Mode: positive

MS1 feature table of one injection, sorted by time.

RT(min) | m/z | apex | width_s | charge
1.56 | 230.987 | 6.7e1 | 5 | -
1.56 | 111.012 | 5.6e1 | 8 | -
1.56 | 407.004 | 3.1e1 | 3 | -
1.56 | 263.948 | 3.1e1 | 5 | -
1.56 | 175.023 | 2.4e1 | 5 | -
1.56 | 263.006 | 2.2e1 | 4 | -
1.56 | 589.038 | 5.1e1 | 5 | -
1.56 | 406.121 | 2.5e1 | 4 | -
1.56 | 113.038 | 1.6e1 | 5 | -
1.57 | 338.166 | 3.3e1 | 5 | -
1.57 | 291.937 | 1.1e1 | 6 | -
1.58 | 365.087 | 2.7e1 | 6 | -
1.59 | 229.152 | 4.5e1 | 8 | -
1.59 | 396.009 | 1.9e1 | 3 | -
1.60 | 348.062 | 3.8e1 | 4 | -
1.60 | 113.972 | 1.9e1 | 3 | -
1.62 | 242.976 | 1.2e1 | 2 | -
1.62 | 130.973 | 2.5e1 | 8 | -
1.63 | 673.124 | 3.9e1 | 4 | -
1.63 | 277.012 | 2.4e1 | 4 | -
1.64 | 382.059 | 2.2e1 | 3 | -
1.65 | 139.003 | 2.1e1 | 4 | -
1.65 | 153.044 | 1.3e1 | 4 | -
1.66 | 673.133 | 5.4e1 | 5 | -
1.66 | 228.963 | 3.7e1 | 7 | -
1.66 | 337.581 | 3.4e1 | 6 | -
1.67 | 348.057 | 5.5e1 | 5 | -
1.67 | 396.014 | 2.0e1 | 6 | -
1.67 | 148.057 | 1.7e1 | 4 | -
1.69 | 113.968 | 2.0e1 | 5 | -
1.69 | 131.057 | 1.3e1 | 5 | -
1.69 | 143.964 | 1.2e1 | 8 | -
1.71 | 349.057 | 1.1e1 | 5 | -
1.73 | 261.046 | 1.4e1 | 4 | -
1.75 | 158.966 | 3.6e1 | 10 | -
1.75 | 143.036 | 1.3e1 | 7 | -
1.76 | 152.070 | 1.7e1 | 4 | -
1.77 | 160.111 | 2.3e1 | 4 | -
1.77 | 246.133 | 1.5e1 | 3 | -
1.78 | 166.061 | 7.3e1 | 6 | -
1.78 | 121.070 | 5.1e1 | 5 | -
1.78 | 141.964 | 4.4e1 | 18 | -
1.78 | 128.954 | 2.4e1 | 14 | -
1.78 | 127.043 | 2.3e1 | 15 | -
1.78 | 245.007 | 1.3e1 | 5 | -
1.78 | 524.158 | 5.3e1 | 3 | -
1.78 | 113.972 | 2.4e1 | 6 | -
1.78 | 568.089 | 2.1e1 | 6 | -
1.78 | 364.047 | 1.8e1 | 3 | -
1.78 | 427.065 | 1.6e1 | 4 | -
1.78 | 169.015 | 1.2e1 | 5 | -
1.78 | 158.002 | 1.2e1 | 5 | -
1.78 | 794.995 | 1.1e1 | 3 | -
1.79 | 228.023 | 1.4e1 | 3 | -
1.79 | 143.960 | 1.4e1 | 6 | -
1.80 | 313.560 | 4.2e1 | 4 | -
1.80 | 290.559 | 3.5e1 | 3 | -
1.80 | 516.099 | 3.1e1 | 4 | -
1.80 | 278.560 | 2.4e1 | 3 | 1
1.80 | 104.110 | 2.0e1 | 4 | -
1.80 | 699.053 | 1.9e1 | 5 | -
1.80 | 673.119 | 1.7e1 | 3 | -
1.80 | 348.529 | 1.3e1 | 4 | -
1.81 | 338.084 | 2.3e1 | 2 | -
1.81 | 115.046 | 1.1e1 | 5 | -
1.83 | 229.149 | 7.7e1 | 12 | -
1.83 | 130.970 | 2.8e1 | 13 | -
1.85 | 230.159 | 1.7e1 | 4 | -
1.86 | 524.162 | 7.2e1 | 4 | 1
1.86 | 261.004 | 3.9e1 | 5 | -
1.86 | 189.954 | 3.4e1 | 5 | -
1.86 | 290.974 | 3.0e1 | 4 | -
1.87 | 289.962 | 6.0e1 | 4 | -
1.87 | 667.025 | 4.8e1 | 4 | -
1.87 | 148.058 | 2.3e1 | 7 | -
1.87 | 158.963 | 2.1e1 | 3 | -
1.87 | 188.994 | 1.5e1 | 4 | -
1.87 | 215.975 | 1.2e1 | 3 | -
1.88 | 538.092 | 7.2e1 | 5 | -
1.88 | 241.150 | 7.1e1 | 16 | -
1.88 | 407.978 | 6.0e1 | 4 | -
1.88 | 119.054 | 4.6e1 | 4 | -
1.88 | 409.071 | 4.3e1 | 4 | -
1.88 | 334.018 | 2.0e1 | 4 | -
1.88 | 213.118 | 1.8e1 | 5 | -
1.88 | 610.143 | 1.5e1 | 3 | -
1.89 | 152.058 | 4.7e1 | 3 | -
1.89 | 219.130 | 3.8e1 | 3 | -
1.89 | 357.055 | 1.6e1 | 3 | -
1.89 | 275.007 | 5.7e1 | 5 | -
1.92 | 189.125 | 4.2e1 | 3 | -
1.92 | 159.030 | 3.4e1 | 6 | -
1.92 | 430.139 | 1.9e1 | 5 | -
1.92 | 365.082 | 1.2e1 | 6 | -
1.93 | 205.033 | 6.5e1 | 9 | -
1.94 | 145.015 | 3.1e1 | 9 | -
1.95 | 322.065 | 2.3e1 | 4 | -
1.95 | 148.067 | 1.3e1 | 5 | -
1.98 | 247.120 | 3.5e1 | 5 | -
1.98 | 219.131 | 3.3e1 | 4 | -
1.98 | 121.070 | 3.1e1 | 3 | -
1.98 | 666.014 | 1.2e1 | 3 | -
2.00 | 148.060 | 1.2e1 | 3 | -
2.00 | 158.963 | 4.2e1 | 6 | -
2.00 | 130.973 | 3.5e1 | 9 | -
2.00 | 158.005 | 1.8e1 | 5 | -
2.01 | 381.055 | 2.0e1 | 3 | -
2.01 | 702.070 | 1.3e1 | 4 | -
2.02 | 116.074 | 4.2e1 | 5 | -
2.03 | 258.139 | 3.6e1 | 5 | -
2.03 | 322.076 | 2.1e1 | 3 | -
2.04 | 385.241 | 2.1e1 | 2 | -
2.04 | 364.049 | 1.5e1 | 4 | -
2.05 | 133.106 | 6.5e1 | 3 | -
2.05 | 474.194 | 4.4e1 | 4 | -
2.05 | 137.050 | 3.1e1 | 3 | -
2.07 | 186.077 | 2.0e1 | 4 | -
2.09 | 158.963 | 5.1e1 | 4 | -
2.09 | 128.957 | 2.8e1 | 4 | -
2.10 | 229.151 | 5.6e1 | 5 | -
2.10 | 120.081 | 1.3e1 | 4 | -
2.11 | 186.958 | 1.4e1 | 6 | -
2.11 | 246.139 | 4.2e1 | 5 | -
2.11 | 166.083 | 1.1e1 | 4 | -
2.12 | 201.122 | 1.4e1 | 6 | -
2.14 | 422.094 | 3.7e1 | 3 | -
2.16 | 464.067 | 3.6e1 | 5 | -
2.16 | 478.081 | 7.4e1 | 3 | -
2.18 | 262.131 | 1.8e1 | 3 | -
2.19 | 148.061 | 1.4e1 | 12 | -
2.19 | 259.066 | 1.1e1 | 4 | -
2.20 | 141.964 | 5.6e1 | 11 | -
2.22 | 150.057 | 7.6e1 | 4 | -
2.22 | 141.961 | 5.3e1 | 21 | -
2.25 | 306.032 | 2.8e1 | 4 | -
2.25 | 307.062 | 2.5e1 | 4 | -
2.27 | 335.120 | 5.4e1 | 2 | -
2.27 | 291.074 | 1.8e1 | 4 | -
2.29 | 303.144 | 2.3e1 | 4 | -
2.31 | 141.055 | 1.9e1 | 3 | -
2.32 | 130.972 | 4.2e1 | 5 | -
2.33 | 128.955 | 3.8e1 | 20 | -
2.35 | 130.968 | 4.5e1 | 22 | -
2.35 | 111.025 | 1.4e1 | 4 | -
2.35 | 143.040 | 1.3e1 | 5 | -
2.36 | 314.171 | 2.9e1 | 6 | -
2.36 | 139.042 | 2.4e1 | 5 | -
2.36 | 317.172 | 1.2e1 | 4 | -
2.37 | 215.139 | 3.5e1 | 9 | -
2.38 | 244.079 | 1.8e1 | 4 | -
2.40 | 318.160 | 3.1e1 | 4 | -
2.40 | 186.957 | 1.9e1 | 8 | -
2.43 | 113.969 | 5.1e1 | 30 | -
2.44 | 187.059 | 3.0e1 | 2 | -
2.44 | 120.081 | 1.2e1 | 4 | -
2.48 | 443.135 | 2.6e1 | 3 | -
2.49 | 286.164 | 3.4e1 | 3 | -
2.49 | 116.076 | 2.1e1 | 7 | -
2.50 | 171.029 | 3.2e1 | 4 | -
2.51 | 219.961 | 6.4e1 | 4 | -
2.51 | 189.953 | 4.0e1 | 3 | -
2.52 | 161.968 | 1.9e1 | 3 | -
2.55 | 131.053 | 5.5e1 | 3 | -
2.55 | 322.199 | 5.0e1 | 3 | -
2.55 | 107.055 | 1.6e1 | 2 | -
2.55 | 145.930 | 1.1e1 | 4 | -
2.58 | 395.115 | 4.1e1 | 2 | -
2.59 | 179.068 | 6.0e1 | 4 | -
2.60 | 344.066 | 5.0e1 | 3 | -
2.60 | 435.137 | 2.1e1 | 4 | -
2.60 | 745.320 | 3.7e1 | 5 | -
2.65 | 261.038 | 3.8e1 | 3 | -
2.65 | 141.964 | 3.6e1 | 8 | -
2.65 | 128.956 | 3.3e1 | 11 | -
2.66 | 369.988 | 5.8e1 | 4 | -
2.66 | 169.050 | 2.0e1 | 4 | -
2.66 | 117.106 | 1.4e1 | 4 | -
2.66 | 382.149 | 3.9e1 | 3 | -
2.66 | 217.099 | 3.8e1 | 4 | -
2.71 | 202.108 | 6.1e1 | 4 | -
2.71 | 422.141 | 4.6e1 | 5 | -
2.71 | 158.008 | 3.5e1 | 8 | -
2.71 | 233.145 | 2.5e1 | 4 | -
2.71 | 186.957 | 2.2e1 | 7 | -
2.71 | 406.118 | 1.1e1 | 5 | -
2.73 | 173.130 | 3.8e1 | 4 | -
2.73 | 290.160 | 1.6e1 | 4 | -
2.74 | 279.128 | 6.2e1 | 3 | -
2.74 | 281.137 | 5.2e1 | 4 | -
2.74 | 177.057 | 1.2e1 | 8 | -
2.75 | 130.971 | 5.3e1 | 63 | -
2.76 | 158.080 | 1.7e1 | 7 | -
2.76 | 116.078 | 1.1e1 | 6 | -
2.77 | 246.139 | 4.9e1 | 2 | -
2.77 | 254.075 | 1.5e1 | 4 | -
2.78 | 260.159 | 6.9e1 | 4 | -
2.78 | 243.131 | 3.7e1 | 3 | -
2.78 | 112.082 | 1.2e1 | 3 | -
2.80 | 128.957 | 4.3e1 | 8 | -
2.81 | 130.009 | 1.6e1 | 7 | -
2.82 | 158.966 | 7.1e1 | 4 | -
2.85 | 159.033 | 3.2e1 | 4 | -
2.86 | 132.105 | 2.9e1 | 4 | -
2.87 | 141.963 | 4.8e1 | 12 | 1
2.88 | 189.122 | 4.1e1 | 3 | -
2.89 | 158.002 | 2.8e1 | 9 | -
2.90 | 231.169 | 5.9e1 | 3 | -
2.91 | 363.151 | 4.9e1 | 3 | -
2.91 | 360.194 | 3.0e1 | 4 | -
2.91 | 143.960 | 1.3e1 | 10 | -
2.93 | 135.105 | 3.7e1 | 3 | -
2.93 | 112.966 | 1.3e1 | 5 | -
2.95 | 130.010 | 1.5e1 | 4 | -
2.96 | 158.006 | 3.0e1 | 14 | -
2.96 | 102.018 | 1.8e1 | 3 | -
2.96 | 112.960 | 1.4e1 | 4 | -
2.97 | 141.961 | 3.6e1 | 8 | -
2.98 | 205.049 | 1.4e1 | 4 | -
2.98 | 145.933 | 1.2e1 | 4 | -
3.01 | 102.025 | 1.4e1 | 4 | -
3.01 | 115.967 | 1.1e1 | 10 | -
3.04 | 130.012 | 1.4e1 | 5 | -
3.04 | 299.093 | 6.3e1 | 4 | -
3.04 | 113.969 | 5.6e1 | 81 | -
3.04 | 314.080 | 4.2e1 | 3 | -
3.04 | 141.965 | 3.7e1 | 6 | -
3.05 | 584.166 | 2.1e1 | 2 | -
3.09 | 253.113 | 5.9e1 | 3 | -
3.10 | 116.077 | 1.6e1 | 9 | -
3.10 | 127.047 | 1.6e1 | 4 | -
3.11 | 302.203 | 1.2e1 | 4 | -
3.12 | 280.121 | 2.5e1 | 3 | -
3.13 | 265.148 | 5.6e1 | 4 | -
3.14 | 141.962 | 3.1e1 | 4 | -
3.15 | 450.177 | 6.5e1 | 3 | -
3.15 | 128.954 | 3.7e1 | 22 | -
3.15 | 771.145 | 1.3e1 | 3 | -
3.16 | 114.970 | 1.4e1 | 6 | -
3.19 | 146.059 | 2.0e1 | 3 | -
3.19 | 112.973 | 1.2e1 | 6 | -
3.20 | 303.140 | 2.9e1 | 3 | -
3.20 | 190.081 | 3.3e1 | 4 | -
3.21 | 438.137 | 1.3e1 | 6 | -
3.22 | 353.069 | 4.9e1 | 3 | -
3.22 | 113.064 | 3.1e1 | 3 | -
3.23 | 111.025 | 2.6e1 | 14 | -
3.24 | 165.060 | 1.4e1 | 3 | -
3.25 | 141.962 | 3.3e1 | 6 | -
3.25 | 743.162 | 2.7e1 | 4 | -
3.25 | 599.124 | 2.6e1 | 3 | -
3.28 | 169.972 | 1.1e1 | 3 | -
3.30 | 360.212 | 2.4e1 | 4 | -
3.30 | 186.958 | 2.1e1 | 7 | -
3.31 | 111.986 | 1.5e1 | 6 | -
3.31 | 205.092 | 1.1e1 | 2 | -
3.32 | 170.056 | 1.7e1 | 3 | -
3.34 | 265.147 | 5.2e1 | 2 | -
3.34 | 141.962 | 4.4e1 | 33 | -
3.35 | 604.143 | 3.1e1 | 3 | -
3.35 | 605.141 | 2.6e1 | 3 | -
3.35 | 191.138 | 2.1e1 | 2 | -
3.35 | 759.187 | 1.6e1 | 4 | -
3.37 | 730.118 | 6.0e1 | 3 | -
3.37 | 916.159 | 3.4e1 | 3 | -
3.40 | 551.880 | 4.6e1 | 3 | -
3.41 | 599.120 | 4.0e1 | 3 | -
3.42 | 147.048 | 6.9e1 | 4 | -
3.42 | 141.966 | 3.2e1 | 8 | -
3.43 | 111.021 | 2.0e1 | 6 | -
3.43 | 110.022 | 1.2e1 | 3 | -
3.45 | 128.955 | 4.8e1 | 22 | -
3.47 | 143.037 | 1.1e1 | 4 | -
3.48 | 693.034 | 5.8e1 | 4 | -
3.48 | 197.081 | 4.1e1 | 4 | -
3.48 | 145.934 | 1.1e1 | 3 | -
3.51 | 344.170 | 1.6e1 | 3 | -
3.53 | 186.952 | 2.1e1 | 8 | -
3.53 | 111.024 | 2.2e1 | 9 | -
3.54 | 556.228 | 3.0e1 | 6 | -
3.55 | 334.019 | 5.9e1 | 3 | -
3.55 | 556.072 | 2.3e1 | 6 | -
3.55 | 667.280 | 2.1e1 | 5 | -
3.56 | 279.129 | 5.0e1 | 7 | -
3.56 | 744.143 | 1.4e1 | 3 | -
3.57 | 279.124 | 5.9e1 | 3 | -
3.59 | 437.151 | 3.8e1 | 3 | -
3.59 | 293.108 | 1.8e1 | 3 | -
3.59 | 667.490 | 1.1e1 | 5 | -
3.59 | 635.026 | 4.2e1 | 3 | -
3.60 | 634.014 | 4.3e1 | 3 | -
3.60 | 130.014 | 1.4e1 | 13 | -
3.61 | 607.559 | 5.6e1 | 4 | -
3.61 | 680.018 | 3.2e1 | 3 | -
3.61 | 158.006 | 2.6e1 | 4 | -
3.61 | 629.091 | 1.9e1 | 3 | -
3.62 | 614.092 | 4.6e1 | 3 | -
3.62 | 695.030 | 3.3e1 | 4 | -
3.63 | 694.039 | 4.7e1 | 4 | -
3.63 | 111.027 | 2.3e1 | 5 | -
3.64 | 439.178 | 3.3e1 | 6 | -
3.64 | 501.092 | 3.1e1 | 2 | -
3.66 | 468.100 | 2.5e1 | 3 | -
3.66 | 391.082 | 1.7e1 | 3 | -
3.68 | 519.987 | 1.4e1 | 5 | -
3.69 | 147.048 | 4.8e1 | 4 | -
3.69 | 111.023 | 2.9e1 | 7 | -
3.69 | 102.020 | 1.6e1 | 8 | -
3.70 | 263.134 | 3.6e1 | 4 | -
3.70 | 114.973 | 1.2e1 | 8 | -
3.72 | 243.042 | 5.5e1 | 3 | -
3.72 | 743.140 | 5.0e1 | 4 | -
3.75 | 158.006 | 3.5e1 | 11 | -
3.75 | 195.062 | 1.3e1 | 6 | -
3.75 | 668.287 | 1.2e1 | 5 | -
3.76 | 128.954 | 4.1e1 | 12 | -
3.77 | 452.141 | 6.5e1 | 2 | -
3.77 | 130.971 | 5.1e1 | 15 | -
3.77 | 111.991 | 1.2e1 | 4 | -
3.78 | 743.155 | 4.5e1 | 5 | -
3.79 | 758.109 | 1.3e1 | 5 | -
3.80 | 608.059 | 5.4e1 | 3 | -
3.81 | 1214.106 | 7.0e1 | 2 | 1
3.81 | 680.016 | 5.9e1 | 4 | -
3.81 | 564.107 | 5.6e1 | 4 | -
3.81 | 1741.261 | 5.1e1 | 3 | -
3.81 | 1795.202 | 2.5e1 | 5 | -
3.81 | 259.101 | 1.4e1 | 4 | -
3.81 | 607.056 | 1.2e1 | 4 | -
3.81 | 318.192 | 3.4e1 | 3 | -
3.81 | 338.535 | 3.2e1 | 5 | 2
3.81 | 318.021 | 2.4e1 | 6 | -
3.81 | 111.021 | 2.0e1 | 4 | -
3.81 | 186.958 | 1.7e1 | 7 | -
3.81 | 110.024 | 1.1e1 | 3 | -
3.82 | 177.055 | 2.6e1 | 4 | -
3.83 | 207.062 | 2.2e1 | 4 | -
3.84 | 111.027 | 1.8e1 | 7 | -
3.84 | 102.020 | 1.5e1 | 7 | -
3.84 | 929.298 | 1.5e1 | 3 | -
3.85 | 635.035 | 5.4e1 | 6 | -
3.85 | 128.960 | 3.3e1 | 4 | -
3.86 | 579.102 | 7.5e1 | 3 | -
3.86 | 603.093 | 6.5e1 | 4 | -
3.86 | 1742.289 | 5.6e1 | 4 | -
3.86 | 597.108 | 4.3e1 | 4 | -
3.86 | 797.289 | 1.4e1 | 2 | -
3.87 | 422.133 | 6.5e1 | 4 | -
3.88 | 1198.109 | 3.1e1 | 4 | -
3.89 | 587.098 | 6.3e1 | 3 | 1
3.89 | 592.075 | 4.5e1 | 2 | -
3.90 | 130.972 | 2.6e1 | 4 | -
3.92 | 724.032 | 6.9e1 | 3 | -
3.92 | 633.099 | 7.1e1 | 3 | -
3.92 | 635.069 | 4.3e1 | 4 | -
3.92 | 1191.205 | 1.4e1 | 3 | -
3.93 | 627.107 | 6.2e1 | 4 | -
3.93 | 1278.109 | 2.3e1 | 2 | 1
3.93 | 448.072 | 2.1e1 | 3 | -
3.93 | 662.019 | 1.9e1 | 4 | -
3.94 | 1276.116 | 6.1e1 | 3 | -
3.94 | 668.025 | 1.5e1 | 4 | -
3.96 | 787.145 | 6.0e1 | 2 | 1
3.97 | 141.958 | 3.5e1 | 4 | -
3.97 | 177.056 | 2.0e1 | 3 | -
3.97 | 341.121 | 1.7e1 | 6 | -
3.98 | 727.156 | 7.3e1 | 4 | 1
3.98 | 640.229 | 4.5e1 | 3 | -
3.98 | 128.955 | 3.6e1 | 21 | -
3.98 | 489.223 | 1.4e1 | 6 | -
4.00 | 635.246 | 2.9e1 | 3 | -
4.00 | 147.045 | 1.4e1 | 5 | -
4.00 | 182.961 | 1.2e1 | 4 | -
4.00 | 115.974 | 1.1e1 | 14 | -
4.01 | 582.119 | 7.5e1 | 4 | -
4.01 | 130.970 | 3.5e1 | 11 | -
4.01 | 765.324 | 1.7e1 | 3 | -
4.01 | 432.229 | 1.5e1 | 3 | -
4.01 | 111.987 | 1.5e1 | 5 | -
4.02 | 111.022 | 2.3e1 | 8 | -
4.02 | 102.018 | 1.5e1 | 8 | -
4.03 | 401.137 | 1.6e1 | 4 | -
4.05 | 272.105 | 5.7e1 | 3 | -
4.05 | 603.077 | 3.3e1 | 4 | -
4.06 | 433.091 | 5.6e1 | 3 | -
4.06 | 452.202 | 4.4e1 | 3 | -
4.06 | 589.079 | 1.6e1 | 3 | -
4.07 | 587.094 | 7.3e1 | 3 | -
4.07 | 588.105 | 1.9e1 | 4 | -
4.08 | 1294.082 | 4.6e1 | 2 | -
4.08 | 1296.102 | 2.8e1 | 2 | -
4.08 | 361.058 | 1.8e1 | 4 | -
4.08 | 503.151 | 3.6e1 | 4 | -
4.09 | 702.054 | 2.9e1 | 2 | -
4.09 | 197.116 | 1.3e1 | 4 | -
4.10 | 612.129 | 5.6e1 | 5 | -
4.11 | 843.031 | 2.1e1 | 4 | -
4.12 | 151.041 | 7.5e1 | 3 | -
4.12 | 450.433 | 2.6e1 | 2 | -
4.12 | 501.993 | 1.6e1 | 3 | -
4.13 | 169.047 | 3.0e1 | 3 | -
